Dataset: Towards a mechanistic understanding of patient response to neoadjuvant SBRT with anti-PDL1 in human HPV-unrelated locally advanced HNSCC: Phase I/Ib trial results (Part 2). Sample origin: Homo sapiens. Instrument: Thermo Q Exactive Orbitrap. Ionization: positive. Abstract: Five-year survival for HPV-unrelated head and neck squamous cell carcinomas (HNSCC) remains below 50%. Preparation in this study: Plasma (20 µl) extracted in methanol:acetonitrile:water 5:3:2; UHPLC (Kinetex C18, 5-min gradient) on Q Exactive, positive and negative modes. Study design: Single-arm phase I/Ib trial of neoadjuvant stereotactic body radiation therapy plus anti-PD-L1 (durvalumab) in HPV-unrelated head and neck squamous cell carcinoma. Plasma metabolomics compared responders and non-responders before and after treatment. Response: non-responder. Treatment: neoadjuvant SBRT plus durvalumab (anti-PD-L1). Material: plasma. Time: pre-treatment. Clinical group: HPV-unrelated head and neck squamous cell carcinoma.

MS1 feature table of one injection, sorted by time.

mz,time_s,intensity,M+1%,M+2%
966.385,107,1.2e5,-,-
105.033,108,2.1e5,-,-
118.065,108,2.0e5,-,-
139.075,108,2.0e5,-,-
132.035,108,9.8e4,-,-
959.440,108,2.3e5,-,-
959.325,108,1.9e5,-,-
213.141,108,1.6e5,-,-
174.185,108,1.3e5,-,-
93.037,108,1.1e5,-,-
112.518,108,1.0e5,-,-
966.270,108,1.0e5,-,-
199.988,108,9.3e4,-,-
169.977,108,7.6e4,-,-
86.060,108,7.2e4,-,-
257.167,108,2.0e5,-,-
183.020,108,1.9e5,-,-
204.105,108,1.2e5,-,-
149.117,108,8.8e4,-,-
103.050,108,7.7e4,-,-
102.055,108,7.2e4,-,-
330.227,108,6.8e4,-,-
171.099,109,9.8e4,-,-
209.128,109,7.0e4,-,-
178.991,109,1.9e5,-,-
167.085,109,1.8e5,-,-
110.522,109,1.7e5,-,-
139.018,109,1.4e5,-,-
526.248,109,1.2e5,-,-
158.992,109,1.1e5,-,-
239.091,109,9.7e4,-,-
168.999,109,6.7e4,-,-
98.096,109,6.6e4,-,-
112.967,109,6.6e4,-,-
132.957,109,6.0e4,-,-
192.022,109,5.8e4,-,-
109.101,109,5.7e4,-,-
195.123,109,5.5e4,-,-
166.999,109,5.5e4,-,-
227.010,109,3.7e5,-,-
112.519,109,2.9e5,-,-
91.504,109,2.3e5,-,-
172.133,109,2.1e5,-,-
181.988,109,1.8e5,-,-
138.995,109,1.6e5,-,-
169.122,109,1.1e5,-,-
300.216,109,9.8e4,-,-
190.979,109,9.5e4,-,-
344.014,109,9.3e4,-,-
166.991,109,8.6e4,-,-
140.951,109,8.3e4,-,-
185.007,109,8.2e4,-,-
155.107,109,7.5e4,-,-
367.991,109,7.5e4,-,-
149.988,109,6.7e4,-,-
169.086,109,6.6e4,-,-
142.984,109,6.1e4,-,-
302.019,109,6.0e4,-,-
180.990,109,5.9e4,-,-
184.018,109,5.8e4,-,-
312.216,110,3.5e5,16,-
218.978,110,2.5e5,-,-
271.165,110,2.1e5,-,-
224.011,110,1.4e5,-,-
186.221,110,1.3e5,-,-
124.956,110,1.2e5,-,-
219.976,110,1.2e5,-,-
152.995,110,1.2e5,-,-
188.978,110,9.3e4,-,-
153.091,110,9.0e4,-,-
122.547,110,8.6e4,-,-
165.983,110,8.3e4,-,-
143.959,110,7.9e4,-,-
178.949,110,7.7e4,-,-
85.067,110,7.2e4,-,-
192.976,110,6.6e4,-,-
165.091,110,5.8e4,-,-
99.959,110,5.8e4,-,-
185.153,110,5.7e4,-,-
100.957,110,5.6e4,-,-
123.080,110,5.3e4,-,-
97.991,110,5.2e4,-,-
137.096,110,4.8e4,-,-
162.983,110,4.5e4,-,-
334.911,110,4.4e4,-,-
464.191,110,1.7e5,-,-
160.984,110,1.5e5,-,-
718.279,110,1.2e5,-,-
200.018,110,1.0e5,-,-
270.040,110,9.9e4,-,-
120.025,110,9.4e4,-,-
177.102,110,9.3e4,-,-
269.043,110,8.1e4,-,-
181.086,110,8.0e4,-,-
155.993,110,7.3e4,-,-
111.039,110,6.8e4,-,-
90.055,110,5.5e4,-,-
81.520,110,5.2e4,-,-
79.498,110,5.1e4,-,-
201.976,110,4.8e4,-,-
159.989,110,4.0e4,-,-
302.232,110,2.8e5,-,-
182.022,110,1.3e5,-,-
157.994,110,1.2e5,-,-
659.375,110,9.4e4,-,-
251.185,110,9.1e4,-,-
119.014,110,5.1e4,-,-
142.987,110,5.1e4,-,-
356.243,110,4.7e4,-,-
105.953,111,3.2e5,-,-
424.079,111,1.7e5,-,-
200.070,111,1.4e5,-,-
497.050,111,1.1e5,-,-
189.148,111,8.3e4,-,-
224.988,111,6.3e4,-,-
430.295,111,5.9e4,-,-
206.081,111,5.8e4,-,-
97.065,111,5.8e4,-,-
426.075,111,5.3e4,-,-
86.087,111,4.2e4,-,-
153.127,111,2.8e5,-,-
135.117,111,2.2e5,-,-
202.216,111,1.5e5,-,-
81.070,111,1.2e5,-,-
338.232,111,9.4e4,-,-
262.237,111,9.2e4,-,-
211.130,111,9.1e4,-,-
227.175,111,5.9e4,-,-
207.174,111,5.0e4,-,-
290.269,111,5.0e4,-,-
107.085,111,3.9e4,-,-
585.270,111,3.5e5,35,-
274.183,111,1.5e5,-,-
148.112,111,1.3e5,-,-
219.174,111,1.2e5,-,-
215.128,111,1.1e5,-,-
198.149,111,9.0e4,-,-
227.127,111,8.0e4,-,-
194.117,111,5.7e4,-,-
165.991,111,2.8e4,-,-
89.507,112,2.7e5,-,-
110.522,112,2.5e5,-,-
334.186,112,1.4e5,-,-
237.020,112,7.9e4,-,-
229.143,112,7.2e4,-,-
89.008,112,7.1e4,-,-
95.085,112,5.9e4,-,-
233.138,112,5.5e4,-,-
283.263,112,4.6e4,-,-
197.117,112,3.7e4,-,-
177.164,112,3.5e4,-,-
91.505,112,2.5e5,-,-
213.983,112,2.1e5,-,-
228.007,112,1.9e5,-,-
69.045,112,1.7e5,-,-
380.255,112,1.6e5,-,-
478.298,112,1.6e5,-,-
95.060,112,1.5e5,-,-
520.340,112,1.4e5,41,-
368.020,112,1.3e5,-,-
116.524,112,1.2e5,-,-
186.987,112,1.1e5,-,-
482.323,112,1.1e5,-,-
127.112,112,1.0e5,-,-
86.096,112,9.9e4,-,-
155.994,112,8.0e4,-,-
128.107,112,7.9e4,-,-
119.090,112,7.7e4,-,-
166.086,112,7.1e4,-,-
125.071,112,7.0e4,-,-
219.138,112,6.8e4,-,-
171.959,112,6.6e4,-,-
69.994,112,6.1e4,-,-
232.985,112,5.8e4,-,-
212.986,112,5.2e4,-,-
247.166,112,4.9e4,-,-
369.018,112,4.4e4,-,-
91.009,112,4.3e4,-,-
209.153,112,4.2e4,-,-
83.077,112,3.9e4,-,-
83.043,112,3.8e4,-,-
149.096,112,3.4e4,-,-
151.075,112,3.0e4,-,-
217.979,112,3.9e5,-,-
153.993,112,3.5e5,-,-
207.017,112,3.4e5,-,-
196.017,112,3.3e5,-,-
525.374,112,3.2e5,-,-
360.274,112,2.8e5,-,-
200.012,112,2.5e5,-,-
208.015,112,2.1e5,-,-
114.016,112,1.9e5,-,-
109.022,112,1.9e5,-,-
88.112,112,1.5e5,-,-
130.522,112,1.4e5,-,-
140.107,112,1.3e5,-,-
98.961,112,1.2e5,-,-
145.122,112,1.2e5,-,-
182.012,112,1.2e5,-,-
136.062,112,1.2e5,-,-
